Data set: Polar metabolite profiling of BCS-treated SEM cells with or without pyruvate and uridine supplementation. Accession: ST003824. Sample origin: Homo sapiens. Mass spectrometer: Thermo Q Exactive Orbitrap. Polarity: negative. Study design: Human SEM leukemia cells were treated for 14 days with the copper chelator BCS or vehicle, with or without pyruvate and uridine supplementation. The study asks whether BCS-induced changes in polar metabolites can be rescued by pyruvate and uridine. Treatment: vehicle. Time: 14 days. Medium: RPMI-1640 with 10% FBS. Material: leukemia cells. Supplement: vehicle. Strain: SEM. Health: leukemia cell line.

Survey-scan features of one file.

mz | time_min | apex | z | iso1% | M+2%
91.022 | 0.10 | 2.0e6 | - | - | -
94.980 | 0.38 | 1.7e6 | - | - | -
91.022 | 0.41 | 1.9e6 | - | - | -
91.022 | 0.64 | 1.8e6 | - | - | -
91.022 | 1.68 | 1.7e6 | - | - | -
885.555 | 1.75 | 7.7e6 | 1 | 53 | 28
788.549 | 1.75 | 5.7e6 | 1 | 51 | 14
339.200 | 1.75 | 4.8e6 | 1 | 23 | -
654.304 | 1.75 | 3.6e6 | 1 | 27 | 4
325.184 | 1.77 | 2.4e7 | 1 | 18 | 4
284.259 | 1.77 | 1.5e6 | - | - | -
311.168 | 1.77 | 3.3e7 | 1 | 17 | 4
91.022 | 1.77 | 1.8e6 | - | - | -
297.153 | 1.80 | 1.9e7 | 1 | 17 | 5
283.264 | 1.80 | 8.8e6 | 1 | 17 | 3
766.545 | 1.80 | 2.0e6 | 1 | 43 | 18
255.233 | 1.82 | 1.2e7 | 1 | 17 | -
265.029 | 1.82 | 1.7e6 | 1 | 14 | -
379.006 | 1.84 | 3.3e8 | 1 | 18 | 8
422.996 | 1.84 | 3.2e8 | 1 | 19 | 8
454.968 | 1.84 | 4.5e6 | 1 | 22 | 15
364.987 | 1.84 | 4.4e6 | - | - | -
226.018 | 1.85 | 7.3e7 | 1 | 9 | 4
153.997 | 1.85 | 4.7e7 | 1 | 6 | 5
333.013 | 1.85 | 4.6e7 | 1 | 16 | 10
306.985 | 1.85 | 3.0e7 | 1 | 12 | 9
350.975 | 1.85 | 2.7e7 | 1 | 13 | 9
242.013 | 1.85 | 1.9e7 | 1 | 9 | 7
847.006 | 1.85 | 1.8e7 | 1 | 38 | 24
347.034 | 1.85 | 5.6e6 | 1 | 14 | 7
332.006 | 1.85 | 4.4e6 | - | - | -
349.009 | 1.85 | 3.0e6 | 1 | 21 | 11
169.992 | 1.85 | 2.4e6 | - | - | -
260.992 | 1.85 | 1.6e6 | 1 | 16 | 10
276.987 | 1.85 | 1.6e6 | - | - | -
152.989 | 1.87 | 6.7e6 | 1 | 7 | 5
408.980 | 1.87 | 2.5e6 | 1 | 23 | 20
180.012 | 1.87 | 2.1e6 | - | - | -
374.245 | 1.90 | 6.1e6 | 1 | 21 | 3
293.176 | 1.90 | 4.7e6 | 1 | 16 | 3
274.002 | 1.90 | 1.8e6 | - | - | -
309.170 | 1.92 | 1.7e6 | - | - | -
547.962 | 1.94 | 1.1e7 | 1 | 21 | 41
820.575 | 1.94 | 2.2e6 | - | - | -
171.139 | 1.99 | 2.9e6 | 1 | 10 | -
157.123 | 2.04 | 1.2e7 | 1 | 10 | -
192.049 | 2.07 | 1.0e7 | 1 | 10 | 4
333.091 | 2.07 | 7.3e6 | 1 | 16 | 5
165.041 | 2.07 | 2.6e6 | 1 | 4 | 11
289.101 | 2.07 | 2.3e6 | 1 | 15 | 3
143.108 | 2.12 | 5.7e6 | 1 | 8 | -
242.176 | 2.19 | 3.0e7 | 1 | 14 | 1
129.092 | 2.22 | 5.5e6 | 1 | 8 | -
457.053 | 2.22 | 1.9e6 | 1 | 23 | 8
91.022 | 2.22 | 1.9e6 | - | - | -
153.023 | 2.24 | 1.8e6 | 1 | 5 | -
228.160 | 2.29 | 3.3e6 | 1 | 11 | -
155.986 | 2.32 | 3.0e7 | 1 | 6 | 33
236.002 | 2.32 | 7.0e6 | 1 | 11 | 4
125.988 | 2.32 | 6.6e6 | 1 | 6 | -
199.975 | 2.32 | 5.1e6 | 1 | 9 | 38
192.012 | 2.32 | 5.0e6 | 1 | 9 | -
503.981 | 2.32 | 4.5e6 | 1 | 21 | 9
161.036 | 2.32 | 3.8e6 | 1 | 10 | -
129.056 | 2.32 | 3.8e6 | 1 | 6 | -
277.029 | 2.32 | 2.4e6 | 1 | 14 | 5
279.992 | 2.32 | 2.2e6 | 1 | 10 | 5
206.004 | 2.32 | 1.5e6 | 1 | 14 | -
560.992 | 2.34 | 1.7e6 | 1 | 26 | 12
135.056 | 2.34 | 2.0e7 | - | - | -
115.076 | 2.34 | 8.4e6 | 1 | 6 | -
141.983 | 2.34 | 2.4e6 | 1 | 7 | 32
91.022 | 2.34 | 1.9e6 | - | - | -
91.022 | 2.57 | 2.2e6 | - | - | -
381.981 | 2.59 | 2.2e6 | 1 | 15 | -
94.980 | 2.59 | 2.0e6 | - | - | -
164.989 | 2.74 | 6.0e6 | - | - | -
170.001 | 2.77 | 8.8e6 | 1 | 8 | 34
94.980 | 2.82 | 2.2e6 | - | - | -
120.999 | 2.90 | 9.8e6 | - | - | -
161.989 | 2.90 | 1.7e6 | - | - | -
178.992 | 2.92 | 7.0e7 | - | - | -
148.994 | 2.92 | 4.2e7 | 1 | 8 | 5
180.988 | 2.92 | 3.2e6 | - | - | -
91.022 | 2.92 | 2.0e6 | - | - | -
222.982 | 2.95 | 1.9e7 | 1 | 9 | 5
446.971 | 2.95 | 1.6e7 | 1 | 19 | 8
193.008 | 2.95 | 1.1e7 | - | - | -
179.995 | 2.97 | 5.2e6 | - | - | -
147.020 | 2.97 | 2.6e6 | - | - | -
94.980 | 2.97 | 2.2e6 | - | - | -
366.970 | 3.05 | 2.6e6 | - | - | -
121.029 | 3.07 | 1.9e6 | 1 | 7 | -
91.022 | 3.17 | 2.2e6 | - | - | -
378.988 | 3.25 | 1.7e6 | 1 | 21 | 5
381.970 | 3.27 | 6.2e6 | - | - | -
319.969 | 3.32 | 6.4e6 | 1 | 16 | 10
410.960 | 3.32 | 2.6e7 | 1 | 16 | 9
170.009 | 3.32 | 2.1e6 | - | - | -
124.991 | 3.35 | 2.1e6 | - | - | -
396.998 | 3.35 | 2.1e6 | 1 | 20 | 5
458.909 | 3.37 | 2.2e7 | - | - | -
124.994 | 3.42 | 2.1e6 | - | - | -
366.978 | 3.45 | 1.5e6 | - | - | -
169.992 | 3.47 | 1.0e7 | - | - | -
460.904 | 3.47 | 3.9e6 | 1 | 17 | -
459.911 | 3.47 | 3.8e6 | - | - | -
94.980 | 3.52 | 2.3e6 | - | - | -
854.887 | 3.52 | 1.4e6 | 1 | 40 | 31
365.975 | 3.55 | 1.1e7 | - | - | -
338.957 | 3.55 | 4.8e6 | - | - | -
274.984 | 3.55 | 2.2e6 | 1 | 17 | -
426.937 | 3.57 | 1.7e8 | 1 | 17 | 13
126.968 | 3.62 | 9.1e6 | - | - | -
152.971 | 3.62 | 1.5e6 | - | - | -
490.881 | 3.64 | 3.2e6 | - | - | -
129.019 | 3.64 | 8.4e6 | 1 | 6 | -
124.994 | 3.64 | 3.7e6 | - | - | -
110.991 | 3.67 | 9.5e6 | - | - | -
292.964 | 3.67 | 9.4e6 | 1 | 13 | 14
429.935 | 3.67 | 3.9e6 | - | - | -
156.959 | 3.67 | 2.4e6 | - | - | -
289.953 | 3.69 | 2.2e6 | - | - | -
154.963 | 3.69 | 2.3e7 | - | - | -
291.956 | 3.69 | 1.8e6 | - | - | -
382.947 | 3.71 | 2.3e6 | - | - | -
228.951 | 3.72 | 1.0e7 | - | - | -
142.963 | 3.72 | 3.1e6 | - | - | -
170.958 | 3.72 | 2.0e6 | - | - | -
184.961 | 3.74 | 6.5e7 | 1 | 7 | 10
153.992 | 3.89 | 8.7e6 | - | - | -
822.913 | 3.94 | 4.0e6 | - | - | -
123.009 | 3.96 | 2.7e6 | - | - | -
155.966 | 3.96 | 2.0e6 | - | - | -
106.996 | 4.01 | 1.8e6 | - | - | -
94.996 | 4.01 | 1.8e6 | - | - | -
257.963 | 4.08 | 3.7e6 | - | - | -
257.873 | 4.08 | 3.2e6 | - | - | -
262.984 | 4.13 | 1.4e6 | - | - | -
110.991 | 4.13 | 2.4e7 | 1 | 8 | -
258.009 | 4.15 | 4.4e6 | - | - | -
394.896 | 4.18 | 2.3e6 | - | - | -
257.945 | 4.18 | 2.1e6 | - | - | -
106.996 | 4.21 | 2.6e6 | - | - | -
241.974 | 4.21 | 1.5e6 | - | - | -
212.018 | 4.21 | 1.5e6 | - | - | -
138.986 | 4.23 | 2.1e8 | - | - | -
124.994 | 4.23 | 7.4e6 | - | - | -
257.871 | 4.23 | 3.9e6 | - | - | -
258.094 | 4.23 | 2.2e6 | - | - | -
823.916 | 4.23 | 2.0e6 | - | - | -
155.976 | 4.23 | 1.7e6 | - | - | -
140.982 | 4.26 | 1.0e7 | - | - | -
197.977 | 4.26 | 1.6e6 | - | - | -
214.995 | 4.26 | 1.5e6 | - | - | -
257.995 | 4.28 | 1.0e7 | - | - | -
257.970 | 4.28 | 9.0e6 | - | - | -
395.171 | 4.28 | 2.6e6 | - | - | -
138.991 | 4.28 | 1.8e6 | - | - | -
173.006 | 4.28 | 1.5e6 | - | - | -
258.010 | 4.30 | 5.5e6 | - | - | -
106.996 | 4.33 | 2.9e6 | - | - | -
139.023 | 4.33 | 1.5e6 | - | - | -
229.959 | 4.35 | 4.9e6 | - | - | -
112.987 | 4.35 | 1.7e6 | - | - | -
257.995 | 4.38 | 1.1e7 | - | - | -
259.970 | 4.38 | 2.1e6 | - | - | -
153.988 | 4.38 | 1.7e6 | - | - | -
188.984 | 4.38 | 1.6e6 | - | - | -
382.966 | 4.40 | 3.1e6 | - | - | -
395.180 | 4.40 | 2.0e6 | - | - | -
94.996 | 4.40 | 3.0e6 | - | - | -
122.991 | 4.43 | 3.6e7 | - | - | -
110.991 | 4.43 | 2.7e7 | - | - | -
87.996 | 4.43 | 2.9e6 | - | - | -
394.897 | 4.43 | 2.7e6 | - | - | -
795.939 | 4.43 | 1.7e6 | - | - | -
205.974 | 4.43 | 1.7e6 | - | - | -
306.967 | 4.43 | 1.6e6 | - | - | -
257.869 | 4.44 | 3.9e6 | - | - | -
138.002 | 4.45 | 1.6e6 | - | - | -
257.959 | 4.47 | 6.3e6 | - | - | -
154.985 | 4.47 | 8.7e6 | - | - | -
207.982 | 4.47 | 1.5e6 | - | - | -
129.019 | 4.47 | 1.5e6 | - | - | -
260.987 | 4.50 | 2.0e7 | - | - | -
140.982 | 4.50 | 1.3e7 | - | - | -
258.018 | 4.52 | 2.2e6 | - | - | -
230.981 | 4.52 | 5.6e6 | - | - | -
257.872 | 4.52 | 4.7e6 | - | - | -
258.097 | 4.52 | 2.7e6 | - | - | -
229.999 | 4.52 | 1.5e6 | - | - | -
395.008 | 4.54 | 6.2e6 | - | - | -
202.987 | 4.55 | 2.2e6 | - | - | -
257.864 | 4.55 | 1.6e6 | - | - | -
395.187 | 4.57 | 1.6e6 | - | - | -
168.984 | 4.57 | 7.3e6 | - | - | -
123.994 | 4.57 | 3.8e6 | - | - | -
258.004 | 4.59 | 4.1e6 | - | - | -
259.963 | 4.60 | 1.7e6 | - | - | -
